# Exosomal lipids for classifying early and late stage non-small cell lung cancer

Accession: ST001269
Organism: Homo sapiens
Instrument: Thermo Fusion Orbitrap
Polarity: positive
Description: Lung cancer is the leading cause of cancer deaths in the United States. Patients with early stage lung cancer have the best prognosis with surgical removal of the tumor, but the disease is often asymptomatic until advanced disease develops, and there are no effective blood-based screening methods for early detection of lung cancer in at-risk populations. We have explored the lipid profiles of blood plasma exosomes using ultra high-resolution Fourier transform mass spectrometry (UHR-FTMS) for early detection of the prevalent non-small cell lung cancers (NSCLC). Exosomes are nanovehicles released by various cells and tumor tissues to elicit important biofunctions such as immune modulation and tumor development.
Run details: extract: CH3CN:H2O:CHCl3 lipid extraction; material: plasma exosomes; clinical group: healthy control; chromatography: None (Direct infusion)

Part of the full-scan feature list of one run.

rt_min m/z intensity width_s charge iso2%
0.87 328.205 2.9e5 156 - -
0.96 659.481 1.5e6 32 2 -
0.96 601.440 1.4e6 32 - -
0.96 681.494 1.3e6 38 2 -
0.96 623.453 1.3e6 32 - -
0.96 645.466 1.2e6 27 - -
0.96 593.442 1.1e6 32 2 -
0.96 667.479 1.1e6 32 - -
0.96 637.468 1.0e6 32 - -
0.96 571.429 9.6e5 38 - -
0.96 549.416 8.5e5 32 - -
0.96 615.957 8.0e5 32 - -
0.96 725.521 7.8e5 38 2 -
0.96 747.534 7.3e5 32 - -
0.96 792.062 4.4e5 22 - -
0.96 376.233 2.6e5 22 - -
1.05 769.547 5.1e5 32 2 -
1.05 367.196 3.1e5 75 - -
1.05 792.708 2.6e5 113 - -
1.23 879.741 3.7e6 48 - -
1.31 609.325 2.4e5 48 - -
1.31 858.755 2.3e5 48 - -
1.31 740.464 2.3e5 59 - -
1.49 472.275 1.7e6 177 - -
1.49 949.805 2.9e5 27 - -
1.49 490.286 2.7e5 54 - -
1.49 490.265 2.3e5 43 - -
1.58 433.284 1.8e6 172 - -
1.58 1292.206 3.3e5 151 - -
1.67 531.468 3.1e5 75 - -
1.67 927.741 2.3e5 32 - -
1.76 428.249 1.1e6 177 - -
1.76 562.343 3.0e5 156 - -
1.76 459.280 2.9e5 97 - -
1.76 607.549 2.8e5 48 - -
1.76 388.128 2.8e5 140 - -
1.76 411.222 2.8e5 54 - -
1.85 879.741 3.5e6 27 - -
1.85 578.514 2.5e6 81 - -
1.85 473.399 1.3e6 140 - -
